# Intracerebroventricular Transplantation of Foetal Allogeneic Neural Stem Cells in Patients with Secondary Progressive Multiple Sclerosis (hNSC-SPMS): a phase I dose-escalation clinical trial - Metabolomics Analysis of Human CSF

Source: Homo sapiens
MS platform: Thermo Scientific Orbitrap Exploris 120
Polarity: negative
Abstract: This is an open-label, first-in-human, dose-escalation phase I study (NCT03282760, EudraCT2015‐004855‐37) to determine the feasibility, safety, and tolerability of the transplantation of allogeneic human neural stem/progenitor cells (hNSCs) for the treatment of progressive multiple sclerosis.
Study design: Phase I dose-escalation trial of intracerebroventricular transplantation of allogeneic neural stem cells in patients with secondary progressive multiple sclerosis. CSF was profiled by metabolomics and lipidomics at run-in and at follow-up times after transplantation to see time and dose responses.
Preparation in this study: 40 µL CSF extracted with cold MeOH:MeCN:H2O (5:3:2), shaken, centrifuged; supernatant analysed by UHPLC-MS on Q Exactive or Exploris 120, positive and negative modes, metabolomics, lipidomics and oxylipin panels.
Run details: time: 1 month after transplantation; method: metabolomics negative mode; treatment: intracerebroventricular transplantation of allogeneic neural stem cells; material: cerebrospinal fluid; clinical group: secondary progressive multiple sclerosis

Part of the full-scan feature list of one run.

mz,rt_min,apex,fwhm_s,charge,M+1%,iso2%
871.165,3.02,1.4e5,4,-,-,-
823.115,3.02,2.9e5,1,-,-,-
676.096,3.02,1.7e5,4,-,-,-
707.076,3.02,1.5e5,1,-,-,-
418.344,3.02,1.2e5,2,-,-,-
709.074,3.02,1.1e5,2,-,-,-
885.112,3.02,1.1e5,2,1,87,-
793.579,3.02,1.0e5,1,-,-,-
587.339,3.02,9.9e4,3,-,-,-
146.912,3.03,1.1e5,3,-,-,-
725.126,3.03,2.3e5,2,1,60,-
127.897,3.04,9.7e4,2,-,-,-
377.004,3.04,1.2e6,2,1,32,20
509.064,3.04,6.5e5,2,1,40,25
727.075,3.04,4.2e5,2,1,51,-
589.071,3.04,1.2e5,2,-,-,-
437.025,3.04,1.1e5,2,-,-,-
304.964,3.05,2.6e5,2,-,-,-
715.144,3.05,1.3e5,2,-,-,-
895.100,3.05,1.0e5,4,-,-,-
723.108,3.05,1.4e6,3,1,69,84
567.088,3.05,7.5e5,2,1,41,25
599.078,3.05,6.5e5,3,1,36,-
217.854,3.05,5.8e5,26,-,-,-
539.093,3.05,5.6e5,2,1,41,17
750.127,3.05,3.2e5,3,1,55,-
701.165,3.05,3.0e5,2,1,58,49
603.086,3.05,2.8e5,2,-,-,-
699.149,3.05,2.1e5,2,-,-,-
746.118,3.05,1.6e5,3,1,77,-
180.034,3.05,1.6e5,11,-,-,-
655.069,3.05,1.5e5,3,-,-,-
884.112,3.05,1.5e5,4,-,-,-
792.531,3.05,1.3e5,13,-,-,-
845.610,3.05,1.2e5,6,-,-,-
947.143,3.05,1.0e5,2,-,-,-
949.141,3.05,9.7e4,2,-,-,-
787.145,3.05,6.6e4,3,-,-,-
806.135,3.05,9.8e5,2,1,71,50
821.117,3.05,4.7e5,2,1,72,-
91.022,3.05,4.6e5,2,-,-,-
596.102,3.05,2.1e5,4,-,-,-
854.592,3.05,1.5e5,3,-,-,-
824.115,3.05,1.2e5,4,-,-,-
297.047,3.06,7.0e5,4,-,-,-
579.070,3.06,3.9e5,3,1,58,-
661.125,3.06,3.7e5,1,1,52,48
893.101,3.06,2.6e5,3,1,64,-
775.165,3.06,1.2e5,2,-,-,-
877.105,3.06,8.9e4,2,-,-,-
100.926,3.06,8.5e4,11,-,-,-
747.167,3.06,8.0e4,2,-,-,-
839.162,3.06,2.2e5,2,1,71,42
535.153,3.06,1.2e5,2,-,-,-
777.165,3.06,9.2e4,2,-,-,-
795.148,3.07,6.2e5,2,1,80,88
68.996,3.07,3.9e5,20,-,-,-
707.077,3.07,3.8e5,3,1,59,74
838.161,3.07,2.4e5,3,-,-,-
136.863,3.07,2.3e5,2,-,-,-
881.082,3.07,2.0e5,2,-,-,-
734.096,3.07,1.3e5,2,-,-,-
883.082,3.07,1.2e5,2,1,61,-
822.166,3.07,1.2e5,2,1,82,59
669.121,3.07,1.2e6,3,1,62,41
759.170,3.07,1.9e5,2,1,74,58
314.083,3.07,1.6e5,3,-,-,-
917.060,3.07,1.4e5,2,1,86,82
653.088,3.07,1.4e5,2,-,-,-
241.063,3.07,1.0e5,7,-,-,-
850.491,3.07,9.2e4,11,-,-,-
761.581,3.07,9.1e4,3,-,-,-
869.186,3.07,7.4e4,2,-,-,-
598.081,3.08,8.9e5,3,-,-,-
521.137,3.08,7.6e5,10,-,-,-
831.595,3.08,9.3e4,6,-,-,-
741.160,3.08,8.5e4,2,-,-,-
392.317,3.08,7.3e4,5,-,-,-
537.383,3.08,7.1e4,2,-,-,-
431.033,3.08,2.0e5,2,-,-,-
253.217,3.08,1.4e5,9,-,-,-
155.002,3.09,3.4e5,11,-,-,-
91.022,3.09,3.4e5,5,-,-,-
248.582,3.09,1.1e5,9,-,-,-
793.579,3.09,8.7e4,11,-,-,-
255.088,3.09,7.7e4,9,-,-,-
299.081,3.09,7.6e4,6,-,-,-
510.119,3.09,6.6e4,4,-,-,-
365.218,3.09,6.8e5,10,-,-,-
523.062,3.09,3.0e5,1,-,-,-
522.137,3.09,2.7e5,5,-,-,-
201.957,3.09,2.6e5,2,-,-,-
593.373,3.09,2.0e5,4,-,-,-
449.294,3.09,1.6e5,9,-,-,-
293.179,3.09,1.5e5,5,-,-,-
875.493,3.09,1.2e5,11,-,-,-
535.412,3.09,1.2e5,4,-,-,-
372.294,3.09,1.1e5,5,-,-,-
134.047,3.09,1.0e5,12,-,-,-
329.288,3.09,9.6e4,5,-,-,-
386.118,3.09,9.4e4,2,-,-,-
298.156,3.09,9.0e4,11,-,-,-
115.040,3.09,8.1e4,7,-,-,-
110.976,3.09,8.0e4,9,-,-,-
149.061,3.09,7.9e4,10,-,-,-
163.040,3.09,7.8e4,4,-,-,-
393.278,3.09,7.3e4,4,-,-,-
794.547,3.09,7.0e4,4,-,-,-
327.180,3.09,6.5e4,2,-,-,-
221.121,3.10,5.7e5,19,-,-,-
445.139,3.10,4.4e5,2,1,30,-
745.118,3.10,2.1e5,2,1,46,-
291.200,3.10,1.2e5,9,-,-,-
121.030,3.10,1.2e5,5,-,-,-
869.611,3.10,1.1e5,8,-,-,-
166.044,3.10,9.7e4,7,-,-,-
465.307,3.10,8.6e4,9,-,-,-
357.014,3.10,7.0e4,4,-,-,-
502.087,3.10,6.8e4,2,-,-,-
89.024,3.10,6.7e5,6,-,-,-
99.926,3.10,4.7e5,6,-,-,-
160.937,3.10,2.8e5,3,-,-,-
803.106,3.10,2.4e5,2,1,74,-
781.094,3.10,1.5e5,2,1,73,67
412.343,3.10,1.4e5,2,-,-,-
129.056,3.10,1.2e5,4,-,-,-
945.183,3.10,7.2e4,7,-,-,-
731.067,3.11,1.5e6,2,1,58,47
857.093,3.11,1.4e6,2,1,68,89
821.116,3.11,7.7e5,2,1,57,48
242.176,3.11,3.3e5,2,-,-,-
388.299,3.11,2.2e5,2,-,-,-
884.112,3.11,1.8e5,2,1,67,78
939.052,3.11,1.6e5,1,-,-,-
157.123,3.11,1.3e5,2,-,-,-
941.051,3.11,1.1e5,1,-,-,-
387.115,3.11,8.9e4,2,-,-,-
701.594,3.11,7.4e4,8,-,-,-
225.062,3.11,6.6e4,5,-,-,-
385.118,3.11,4.8e5,2,-,-,-
481.062,3.11,1.3e5,2,-,-,-
594.376,3.11,1.3e5,2,-,-,-
431.123,3.11,1.1e5,1,-,-,-
115.004,3.11,7.9e4,12,-,-,-
173.046,3.11,7.5e4,7,-,-,-
421.095,3.11,7.1e4,2,-,-,-
306.201,3.11,6.8e4,4,-,-,-
391.262,3.11,6.7e4,3,-,-,-
237.099,3.11,6.7e4,9,-,-,-
445.085,3.12,1.3e6,2,1,24,19
371.066,3.12,3.7e5,2,-,-,-
505.052,3.12,1.6e5,5,-,-,-
505.106,3.12,1.5e5,2,-,-,-
491.090,3.12,1.2e5,2,-,-,-
137.892,3.12,1.2e5,4,-,-,-
611.384,3.12,8.7e4,4,-,-,-
463.095,3.12,8.2e4,2,-,-,-
299.026,3.12,8.7e5,2,-,-,-
297.153,3.12,4.6e5,27,-,-,-
473.385,3.12,2.1e5,5,-,-,-
300.026,3.12,1.8e5,2,-,-,-
599.131,3.12,1.2e5,2,-,-,-
241.039,3.12,1.2e5,2,-,-,-
207.106,3.12,1.1e5,11,-,-,-
467.315,3.12,1.1e5,1,-,-,-
375.025,3.12,6.7e4,3,-,-,-
136.965,3.12,6.7e4,8,-,-,-
551.130,3.13,8.0e5,1,1,46,29
389.040,3.13,3.9e5,1,-,-,-
521.101,3.13,3.3e5,2,1,42,-
87.009,3.13,3.0e5,12,-,-,-
519.104,3.13,2.8e5,1,-,-,-
817.579,3.13,2.0e5,14,-,-,-
491.359,3.13,1.8e5,2,-,-,-
507.085,3.13,1.5e5,1,-,-,-
820.563,3.13,9.8e4,5,-,-,-
301.023,3.13,9.5e4,3,-,-,-
353.200,3.13,8.7e4,9,-,-,-
391.297,3.13,7.4e4,2,-,-,-
588.342,3.13,7.3e4,4,-,-,-
767.043,3.13,6.9e4,1,-,-,-
534.354,3.13,6.7e4,4,-,-,-
311.169,3.13,1.2e6,14,-,-,-
118.933,3.13,1.0e6,12,-,-,-
132.868,3.13,8.3e5,13,-,-,-
614.125,3.13,7.2e5,1,1,43,19
99.926,3.13,4.9e5,3,-,-,-
447.064,3.13,1.9e5,3,-,-,-
871.144,3.13,1.6e5,3,-,-,-
132.900,3.13,1.5e5,5,-,-,-
485.271,3.13,1.3e5,8,-,-,-
873.142,3.13,1.3e5,2,1,71,-
635.073,3.13,1.3e5,2,-,-,-
103.040,3.13,1.2e5,11,-,-,-
393.296,3.13,1.1e5,9,-,-,-
801.067,3.13,1.1e5,1,-,-,-
799.069,3.13,1.1e5,2,-,-,-
277.051,3.13,1.0e5,4,-,-,-
449.061,3.13,1.0e5,2,-,-,-
138.860,3.13,7.6e4,2,-,-,-
